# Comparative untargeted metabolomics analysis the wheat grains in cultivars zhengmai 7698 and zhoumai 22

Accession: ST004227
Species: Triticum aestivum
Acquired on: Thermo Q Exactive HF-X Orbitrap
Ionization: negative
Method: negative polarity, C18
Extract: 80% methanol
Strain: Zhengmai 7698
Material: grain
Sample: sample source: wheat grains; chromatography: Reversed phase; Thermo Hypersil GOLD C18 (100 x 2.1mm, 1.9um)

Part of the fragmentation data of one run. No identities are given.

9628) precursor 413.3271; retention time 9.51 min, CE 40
   Ion m/z  Abund (%)
---------------------
  112.9844         58
  152.1142          5
  277.2169         70
  300.9750         18
  301.0162          9
  309.8381          4
  345.2044        100
  349.3128          9
  352.9980          5
  392.9902          5
  395.3159         47

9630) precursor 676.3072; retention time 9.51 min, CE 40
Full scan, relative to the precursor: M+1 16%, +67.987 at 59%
   Ion m/z  Abund (%)
---------------------
   54.1123          8
   60.6643          8
   62.6011         29
   69.5920          8
   80.3395          7
  112.9853         17
  173.3196          8
  300.9915        100
  310.7715          9

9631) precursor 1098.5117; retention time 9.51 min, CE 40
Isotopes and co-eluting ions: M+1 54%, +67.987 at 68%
   Ion m/z  Abund (%)
---------------------
  274.9340         19
  300.9672         48
  301.0086        100
  322.7005         18
  538.8039         18
  710.8319         44
  772.4775         19
  888.0497         20
 1014.7770         19

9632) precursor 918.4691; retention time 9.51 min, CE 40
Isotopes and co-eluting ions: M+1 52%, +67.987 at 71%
   Ion m/z  Abund (%)
---------------------
   65.9554         18
  158.8140         23
  300.8598         21
  300.9726        100
  301.0158         53
  350.9329         24
  577.2842         25
  603.9430         25
  619.6737         23
  710.5927         52
  818.7531         20

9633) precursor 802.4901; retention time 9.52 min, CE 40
   Ion m/z  Abund (%)
---------------------
   76.9162         26
  279.2369         39
  300.9830        100
  320.2830         31

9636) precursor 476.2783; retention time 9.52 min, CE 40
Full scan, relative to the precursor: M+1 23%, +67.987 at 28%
   Ion m/z  Abund (%)
---------------------
   78.9586         68
   96.9689         13
  152.9963         19
  162.1696         13
  279.2369         47
  300.9942         73
  340.2240         17
  340.2712         13
  408.1826         36
  476.2792        100

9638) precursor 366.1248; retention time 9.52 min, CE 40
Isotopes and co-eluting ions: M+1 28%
   Ion m/z  Abund (%)
---------------------
   79.9351          1
  140.0508          1
  184.0396          8
  191.0881          1
  217.0682          2
  219.0812         12
  232.0765         23
  233.0845         10
  247.0882          7
  249.0828          1
  260.0713         10
  301.0000          5
  366.1248        100

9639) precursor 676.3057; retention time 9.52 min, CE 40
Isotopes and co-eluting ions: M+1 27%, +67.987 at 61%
   Ion m/z  Abund (%)
---------------------
  112.9848         71
  145.0458         17
  270.0882         18
  300.9939        100

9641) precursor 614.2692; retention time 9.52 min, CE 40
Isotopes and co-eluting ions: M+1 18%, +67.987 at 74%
   Ion m/z  Abund (%)
---------------------
   54.0040         13
  108.0101         13
  169.9884         14
  281.2537         63
  300.9908        100
  478.3029         64

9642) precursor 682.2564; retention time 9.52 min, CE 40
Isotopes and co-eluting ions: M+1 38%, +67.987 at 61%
   Ion m/z  Abund (%)
---------------------
   82.0928         26
  107.9962         27
  178.2080         22
  263.8742         26
  275.3136         26
  281.2521         53
  300.9670         52
  301.0085        100
  477.3049         30
  478.3000         67

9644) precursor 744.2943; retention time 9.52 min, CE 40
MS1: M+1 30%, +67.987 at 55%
   Ion m/z  Abund (%)
---------------------
  112.9848         46
  222.8775         24
  281.2528        100
  300.9640         35
  301.0069         50

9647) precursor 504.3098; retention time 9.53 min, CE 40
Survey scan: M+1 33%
   Ion m/z  Abund (%)
---------------------
   56.0335          2
   78.9578         13
  152.9955          3
  213.8786          4
  213.9042         14
  224.0686          8
  242.0799          2
  279.2329        100
  300.9661          2
  301.0075          3
  504.3101         56

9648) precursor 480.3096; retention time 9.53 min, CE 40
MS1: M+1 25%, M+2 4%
   Ion m/z  Abund (%)
---------------------
   78.9578         11
  168.0422          3
  224.0689          7
  255.2329        100
  480.3094         52

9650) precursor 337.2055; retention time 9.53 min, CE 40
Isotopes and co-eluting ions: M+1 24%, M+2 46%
   Ion m/z  Abund (%)
---------------------
   79.9565          3
   96.9589         43
  122.9760          2
  132.9791          1
  214.0558         10
  300.9968          2
  317.0050          1
  337.2055        100

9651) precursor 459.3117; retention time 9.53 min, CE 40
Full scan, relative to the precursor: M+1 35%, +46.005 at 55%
   Ion m/z  Abund (%)
---------------------
   51.0343          5
  109.0647         34
  137.0615          6
  225.2580          4
  255.2376         12
  301.0059         23
  343.3007         24
  371.3383         10
  391.2317         11
  397.3132          8
  415.3216         36
  419.0054          4
  439.0013          5
  459.3117        100

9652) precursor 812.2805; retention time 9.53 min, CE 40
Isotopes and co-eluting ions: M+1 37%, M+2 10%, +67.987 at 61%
   Ion m/z  Abund (%)
---------------------
   75.8831         20
  112.9856         48
  300.9678         66
  301.0111        100
  709.6496         42
  709.7853         48

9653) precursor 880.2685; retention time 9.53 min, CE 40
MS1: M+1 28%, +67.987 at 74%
   Ion m/z  Abund (%)
---------------------
   92.0566         15
  112.9855         24
  149.1468         17
  200.8685         15
  300.9797        100
  301.0222         32
  709.6061         38

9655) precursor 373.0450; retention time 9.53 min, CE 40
   Ion m/z  Abund (%)
---------------------
  146.9622         16
  174.9574         33
  208.9781         30
  214.8671         11
  214.8966         19
  214.9368         41
  214.9755         15
  216.8988         10
  225.0076         60
  228.9908         11
  236.9494         16
  266.9664         11
  301.0027         13
  304.9164         17
  312.9913         16
  352.9935          9
  357.0134        100
  373.0499         35

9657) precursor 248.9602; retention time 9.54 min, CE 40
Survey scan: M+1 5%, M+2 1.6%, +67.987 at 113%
   Ion m/z  Abund (%)
---------------------
  112.9845        100
  180.9730          3

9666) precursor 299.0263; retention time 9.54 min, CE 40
   Ion m/z  Abund (%)
---------------------
   66.0070          4
   79.9567          7
   79.9672          5
   94.9240          4
   98.9548          5
  116.9957          6
  150.9875         21
  152.9680          8
  180.9661          5
  216.0349          7
  216.0719         17
  216.0802         16
  238.9951          7
  259.0014         10
  266.9672         20
  278.9889         14
  282.9947         62
  299.0243        100

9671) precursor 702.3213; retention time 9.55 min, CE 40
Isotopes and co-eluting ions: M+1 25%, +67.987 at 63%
   Ion m/z  Abund (%)
---------------------
   63.0187          7
  107.0034          7
  112.9850         14
  146.9606          7
  213.8815        100
  213.9067         20
  279.8089          8
  300.9974         32

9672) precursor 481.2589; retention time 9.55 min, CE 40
   Ion m/z  Abund (%)
---------------------
   78.9579         17
  152.9949          3
  168.0423          3
  224.0690          7
  225.0724          4
  255.2330         48
  256.2363        100

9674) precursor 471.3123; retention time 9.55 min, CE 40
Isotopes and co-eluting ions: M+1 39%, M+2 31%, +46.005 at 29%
   Ion m/z  Abund (%)
---------------------
  158.9794          8
  193.9402          6
  214.0094        100
  300.9724         14
  301.0122         13
  409.3191          9
  427.3226         30
  471.3113         57

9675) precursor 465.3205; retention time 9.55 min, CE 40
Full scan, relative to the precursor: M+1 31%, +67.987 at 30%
   Ion m/z  Abund (%)
---------------------
   50.0592          4
   61.0523          4
  174.1259          5
  265.9002          5
  300.9730         24
  301.0159         14
  333.3215          6
  337.1877          7
  388.8843          4
  397.3326        100

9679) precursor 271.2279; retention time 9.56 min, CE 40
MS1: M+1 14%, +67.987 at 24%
   Ion m/z  Abund (%)
---------------------
  202.9948          1
  204.9901          1
  223.2063          4
  225.2221         52
  271.2279        100

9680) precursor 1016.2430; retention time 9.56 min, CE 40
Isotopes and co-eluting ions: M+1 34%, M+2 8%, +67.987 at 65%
   Ion m/z  Abund (%)
---------------------
   77.9223          9
  105.8856          8
  112.9854         18
  248.9638         15
  272.8040          9
  300.9886        100
  316.9508         13
  317.8915          9
  464.8099         10
  711.2968         18

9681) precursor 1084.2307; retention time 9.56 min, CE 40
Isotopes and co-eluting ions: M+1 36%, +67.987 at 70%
   Ion m/z  Abund (%)
---------------------
  112.9853         31
  225.7783         16
  248.9654         21
  261.7644         16
  300.9811        100
  310.0612         17
  384.9356         22
  387.0180         20
  419.0075         16
  459.8618         17
  710.3781         37

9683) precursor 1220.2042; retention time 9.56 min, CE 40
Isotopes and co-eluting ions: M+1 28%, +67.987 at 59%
   Ion m/z  Abund (%)
---------------------
  112.9834         59
  300.9873        100
  397.3207         55
  420.2430         53

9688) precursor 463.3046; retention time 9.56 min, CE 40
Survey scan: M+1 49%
   Ion m/z  Abund (%)
---------------------
   90.8916         10
  174.9579         10
  213.9174         10
  213.9801         20
  214.0162         70
  214.0555         15
  214.0923          9
  245.9035         10
  300.9597          9
  301.0018         16
  349.3171         21
  359.3960         10
  395.3169        100
  417.3033         16
  443.0230         10
  463.3058         16

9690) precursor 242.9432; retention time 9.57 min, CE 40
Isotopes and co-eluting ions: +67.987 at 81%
   Ion m/z  Abund (%)
---------------------
  118.9651         17
  146.9603         72
  160.9756          4
  174.9306          3
  174.9554        100

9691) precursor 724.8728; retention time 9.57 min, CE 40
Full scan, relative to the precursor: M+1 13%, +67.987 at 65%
   Ion m/z  Abund (%)
---------------------
   54.9506         12
   63.0396         11
  112.9855         20
  148.8675         12
  155.0561         11
  260.8969         13
  300.9616         19
  301.0033        100
  370.7900         13
  710.6168         40

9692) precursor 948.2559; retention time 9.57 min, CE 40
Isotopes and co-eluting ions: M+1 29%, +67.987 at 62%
   Ion m/z  Abund (%)
---------------------
  112.9858         48
  138.9448         20
  273.7398         21
  287.1291         24
  299.0745         21
  300.9820        100

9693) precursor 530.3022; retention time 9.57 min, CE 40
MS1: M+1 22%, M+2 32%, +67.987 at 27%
   Ion m/z  Abund (%)
---------------------
   78.9580         16
   96.0515          2
  152.9960          3
  219.9250          3
  224.0716          8
  242.0813          3
  255.2043          3
  255.2329         98
  300.9709         11
  301.0147          7
  480.3096        100

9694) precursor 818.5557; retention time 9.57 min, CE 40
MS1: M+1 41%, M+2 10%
   Ion m/z  Abund (%)
---------------------
  127.0722          9
  279.2372         34
  300.9633         36
  301.0068        100
  717.3740         18
  717.5211         22

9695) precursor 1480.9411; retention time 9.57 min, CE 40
   Ion m/z  Abund (%)
---------------------
  115.0983         11
  150.1929         11
  164.9608         11
  255.2324         92
  279.2338         29
  300.9751        100
  301.0190         39
  308.2405         10
  480.3092         96
  540.3323         15
  659.3657         13
  714.5588         39
  808.3333         14
  848.0493         11
 1068.2097         12

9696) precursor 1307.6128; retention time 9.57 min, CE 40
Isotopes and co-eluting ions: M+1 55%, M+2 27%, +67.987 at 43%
   Ion m/z  Abund (%)
---------------------
  112.9845         58
  143.1832         10
  152.8726         10
  248.9605         37
  300.9797        100
  301.0304         17
  316.9483         12
  462.8949         12
  714.5974         24
 1080.4606         12

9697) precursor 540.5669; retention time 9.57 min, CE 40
   Ion m/z  Abund (%)
---------------------
   78.9579         12
  168.0421          3
  224.0694          7
  255.2330        100
  300.9649          3
  301.0089          5
  480.3099         98

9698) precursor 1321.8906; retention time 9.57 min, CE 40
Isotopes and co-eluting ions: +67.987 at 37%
   Ion m/z  Abund (%)
---------------------
  255.2328         35
  261.2555         10
  279.2333         31
  290.8029         11
  296.7004         10
  301.0016        100
  381.3382         23
  407.0470          9
  428.0224         10
  480.3108         44
  712.0139         35
  766.5388         26
  969.0576         11

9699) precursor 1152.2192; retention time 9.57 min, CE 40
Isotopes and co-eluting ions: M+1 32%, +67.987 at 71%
   Ion m/z  Abund (%)
---------------------
  112.9854         56
  235.2143         27
  248.9628         28
  300.9652        100
  301.0262         74
  341.8039         29
  712.0518         34

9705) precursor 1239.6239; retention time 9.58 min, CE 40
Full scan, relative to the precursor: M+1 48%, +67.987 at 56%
   Ion m/z  Abund (%)
---------------------
  112.9845        100
  150.0032          8
  180.9717         19
  248.9605         30
  300.9921         51
  468.9500          9
  559.6951         12

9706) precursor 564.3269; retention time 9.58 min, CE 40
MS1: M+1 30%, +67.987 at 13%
   Ion m/z  Abund (%)
---------------------
   78.9585         12
   90.1171          4
  167.0494          4
  224.0713          9
  253.0955          6
  279.2330         90
  281.2499         22
  282.2515         42
  300.9721         23
  301.0160         15
  345.7831          4
  504.3092        100
  518.3408          4

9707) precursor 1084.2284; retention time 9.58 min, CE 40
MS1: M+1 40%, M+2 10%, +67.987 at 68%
   Ion m/z  Abund (%)
---------------------
   83.9450         23
   87.1051         28
  112.9851         60
  264.8863         28
  300.9658         43
  301.0080        100
  506.8754         29
  509.7118         32

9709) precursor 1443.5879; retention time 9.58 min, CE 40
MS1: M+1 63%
   Ion m/z  Abund (%)
---------------------
  112.9839         52
  248.9605         51
  269.0385         17
  300.9623         35
  301.0051        100
  316.9480         23
  709.9193         30
  773.4302         18
 1068.9645         17

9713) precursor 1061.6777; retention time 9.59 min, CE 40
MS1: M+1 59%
   Ion m/z  Abund (%)
---------------------
  279.9690         10
  300.9912        100
  529.2762         10
  710.9888         13
  711.1166         26

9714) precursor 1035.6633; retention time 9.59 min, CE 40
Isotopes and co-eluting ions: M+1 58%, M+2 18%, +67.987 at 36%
   Ion m/z  Abund (%)
---------------------
   81.0260          7
   83.1157          8
  214.8667        100
  224.0708         10
  255.2327         68
  284.9678          9
  300.9925         30
  480.3093         93
  540.3306         15

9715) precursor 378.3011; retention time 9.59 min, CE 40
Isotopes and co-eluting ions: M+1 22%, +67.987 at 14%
   Ion m/z  Abund (%)
---------------------
  114.0926          2
  116.0705         89
  118.9660          2
  146.9602         15
  174.9552         30
  242.9431          8
  301.0005         12
  334.3164          3
  378.3014        100

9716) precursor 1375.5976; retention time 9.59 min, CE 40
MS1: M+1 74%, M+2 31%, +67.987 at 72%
   Ion m/z  Abund (%)
---------------------
  112.9841         30
  248.9599         29
  300.9962        100
  316.9478         11
  490.0540          8
  714.3237         23

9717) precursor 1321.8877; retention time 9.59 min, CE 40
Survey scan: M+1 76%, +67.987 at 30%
   Ion m/z  Abund (%)
---------------------
  255.2322         17
  279.2321         32
  300.9821        100
  381.3351         27
  431.6670         11
  480.3105         24
  711.9971         18
  712.1387         23
  766.5375         28

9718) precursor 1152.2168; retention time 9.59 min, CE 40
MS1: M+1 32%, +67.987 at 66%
   Ion m/z  Abund (%)
---------------------
  112.9855         41
  121.0908         14
  300.9843        100
  316.9507         19
  419.8330         16
  710.4557         28
  918.5947         19
 1028.5321         19

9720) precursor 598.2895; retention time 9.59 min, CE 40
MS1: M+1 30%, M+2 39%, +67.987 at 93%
   Ion m/z  Abund (%)
---------------------
   54.9870         12
  102.9555        100
  104.9302         13
  235.0781         12
  300.9826         65

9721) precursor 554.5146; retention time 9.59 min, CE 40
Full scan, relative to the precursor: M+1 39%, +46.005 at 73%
   Ion m/z  Abund (%)
---------------------
   53.0193          3
   58.0784          3
  113.1003          4
  129.9343          3
  213.1417          4
  225.2225          4
  254.2490          9
  255.2333         24
  267.2337         19
  280.2648          4
  296.2592         18
  298.2748         19
  300.9760          6
  301.0263          4
  310.2765         18
  323.3181          3
  378.2382          4
  554.5154        100

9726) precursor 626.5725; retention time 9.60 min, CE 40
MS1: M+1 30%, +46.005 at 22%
   Ion m/z  Abund (%)
---------------------
  255.2353          7
  281.2849         23
  300.9898         30
  327.2958         16
  447.0001          6
  626.5731        100

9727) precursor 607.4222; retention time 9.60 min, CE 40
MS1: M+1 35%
   Ion m/z  Abund (%)
---------------------
   78.0318         17
  105.1374         18
  110.9758         62
  134.0598         15
  300.9957        100
  409.8965         20
  434.7735         18
  441.9070         19
  552.7982         18

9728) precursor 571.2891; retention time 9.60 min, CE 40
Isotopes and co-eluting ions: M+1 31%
   Ion m/z  Abund (%)
---------------------
   78.9579         25
   86.9787          4
   96.9690          7
  152.9949         29
  214.1378         78
  241.0148         15
  255.2331         44
  300.9937         22
  428.8120          5
  571.2898        100

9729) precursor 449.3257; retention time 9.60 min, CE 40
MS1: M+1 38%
   Ion m/z  Abund (%)
---------------------
   99.0732          3
  114.9455          3
  117.8664          4
  227.0072          5
  242.9458          3
  300.9886         51
  319.1025          4
  335.3307         29
  381.3375        100
  449.3239         36

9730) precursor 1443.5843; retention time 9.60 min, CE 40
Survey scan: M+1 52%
   Ion m/z  Abund (%)
---------------------
  112.9841         27
  216.1224        100
  248.9619         18
  253.8042         10
  254.8634          9
  301.0027         28
  316.9486         18
  550.4354         10

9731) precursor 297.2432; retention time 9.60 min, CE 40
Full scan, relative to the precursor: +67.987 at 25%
   Ion m/z  Abund (%)
---------------------
   71.0495          5
   74.9261          3
  132.9807          5
  149.0089         17
  160.9771          7
  200.9969          2
  227.9513          2
  228.9914          4
  240.9906          3
  248.9971          3
  251.2396          3
  253.2528         15
  256.9864          7
  264.9893          7
  276.9940          7
  279.2367          5
  281.0196          4
  297.2435        100

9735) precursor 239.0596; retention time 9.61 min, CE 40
   Ion m/z  Abund (%)
---------------------
   74.9897          5
   91.0210          8
  102.9557         27
  149.0105          2
  190.9945          2
  206.9989          2
  222.9934          3
  223.0281        100

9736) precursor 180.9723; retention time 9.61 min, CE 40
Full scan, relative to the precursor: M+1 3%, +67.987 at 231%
   Ion m/z  Abund (%)
---------------------
   89.0232          3
  101.0231          3
  112.9845        100
  149.0087          3

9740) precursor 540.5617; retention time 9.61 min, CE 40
   Ion m/z  Abund (%)
---------------------
   78.9579         11
  152.9963          3
  168.0446          2
  224.0695          9
  255.1897          4
  255.2047          4
  255.2330        100
  301.0056          3
  480.1981          3
  480.3100         98

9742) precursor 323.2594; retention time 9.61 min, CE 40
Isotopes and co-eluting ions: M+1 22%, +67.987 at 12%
   Ion m/z  Abund (%)
---------------------
   85.0651          6
  158.9576          4
  178.9940          6
  213.8218         67
  214.9930          4
  216.9904          7
  219.0077          6
  254.9277          5
  255.2328          5
  262.9961          4
  279.2694        100
  283.0045          6
  294.1977          3
  301.0030         14
  302.9915          8
  303.1816         19
  305.2525          5
  323.2589         84

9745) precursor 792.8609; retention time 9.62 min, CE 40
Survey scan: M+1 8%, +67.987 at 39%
   Ion m/z  Abund (%)
---------------------
  104.9345         17
  159.0735         18
  301.0033        100
  377.4252         17
  589.1910         18
  710.0728         44

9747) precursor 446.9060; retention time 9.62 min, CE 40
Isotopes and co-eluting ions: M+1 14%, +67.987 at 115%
   Ion m/z  Abund (%)
---------------------
   81.0339          3
  116.0705         16
  118.9661          4
  123.0453          5
  124.0480          2
  146.9602         40
  174.9555        100
  214.0717         24
  225.0108          5
  242.9433         40
  279.2361          3
  281.2485          2
  282.2553          4
  301.0033          7
  310.9355          7
  378.3017         18

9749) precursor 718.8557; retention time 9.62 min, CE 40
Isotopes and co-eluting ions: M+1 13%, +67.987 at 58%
   Ion m/z  Abund (%)
---------------------
  215.0564        100
  215.0830         47
  224.1769         12
  279.2369         25
  300.9637         17
  300.9995         39

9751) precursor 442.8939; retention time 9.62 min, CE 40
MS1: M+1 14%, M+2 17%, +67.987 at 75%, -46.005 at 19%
   Ion m/z  Abund (%)
---------------------
  102.9556        100
  112.9855         20
  117.0695          7
  170.9453         13
  214.1638         87
  214.1891         22
  238.9320         44
  300.9732         18
  301.0129         12
  309.3830          7

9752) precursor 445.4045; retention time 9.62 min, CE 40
   Ion m/z  Abund (%)
---------------------
   65.0275          2
   81.0334         13
  102.0253          2
  104.9527         13
  112.9853          3
  123.0442         39
  127.8914          2
  214.0084         41
  240.9312          5
  281.2488         28
  301.0068          7
  445.4099        100

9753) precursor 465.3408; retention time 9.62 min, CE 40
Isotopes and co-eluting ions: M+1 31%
   Ion m/z  Abund (%)
---------------------
   53.8984          3
   74.8751          3
  195.9491          3
  300.9681         10
  301.0119         11
  323.1707          4
  337.1854         12
  397.3319         31
  400.2458          3
  465.3402        100

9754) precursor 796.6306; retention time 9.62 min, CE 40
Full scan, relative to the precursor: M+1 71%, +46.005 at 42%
   Ion m/z  Abund (%)
---------------------
   59.0130         36
  257.0149         23
  300.9396         20
  300.9966        100
  311.2907         25
  589.7684         31

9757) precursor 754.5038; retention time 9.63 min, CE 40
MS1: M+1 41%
   Ion m/z  Abund (%)
---------------------
   77.9444         14
   78.9579         79
   81.9336         15
  152.9950         77
  195.1400         29
  277.2209         36
  279.2361         47
  295.2275        100
  301.0051         92
  578.2257         18
  709.9554         39
  754.5110         55

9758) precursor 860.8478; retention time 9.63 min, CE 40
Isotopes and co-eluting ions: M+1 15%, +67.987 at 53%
   Ion m/z  Abund (%)
---------------------
   93.9579         27
  159.0033         22
  216.8046         96
  216.8310        100
  300.9748         28
  301.0074         24
  326.6660         25

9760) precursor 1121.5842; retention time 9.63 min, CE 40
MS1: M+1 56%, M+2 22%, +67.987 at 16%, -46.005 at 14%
   Ion m/z  Abund (%)
---------------------
   79.0445          7
  112.9852         10
  135.0217          8
  145.9230          8
  214.1624        100
  214.1887         24
  300.9818         29
  302.2704          9
  596.6928          9
  777.4613          8

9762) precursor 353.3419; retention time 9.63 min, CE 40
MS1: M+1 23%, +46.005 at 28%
   Ion m/z  Abund (%)
---------------------
   96.9600         78
  120.9614         27
  134.0994         14
  148.9565        100
  216.9464         46
  284.9357         25
  300.9676         44
  301.0100         55
  312.9914         17

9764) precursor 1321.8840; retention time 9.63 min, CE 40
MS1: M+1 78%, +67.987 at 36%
   Ion m/z  Abund (%)
---------------------
  255.2354         19
  300.9635         45
  301.0071        100
  381.3362         21
  571.2048         18
  580.2561         14
  710.9635         14
  711.0940         39
  729.9861         15
  766.5344         22

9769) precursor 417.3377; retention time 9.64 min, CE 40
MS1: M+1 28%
   Ion m/z  Abund (%)
---------------------
   76.9098          2
   97.0727          2
  108.0212          4
  211.2012          2
  217.2006         12
  301.0025          4
  331.2701          6
  347.2647          5
  389.3491          5
  397.0066          3
  399.3278          9
  417.3385        100
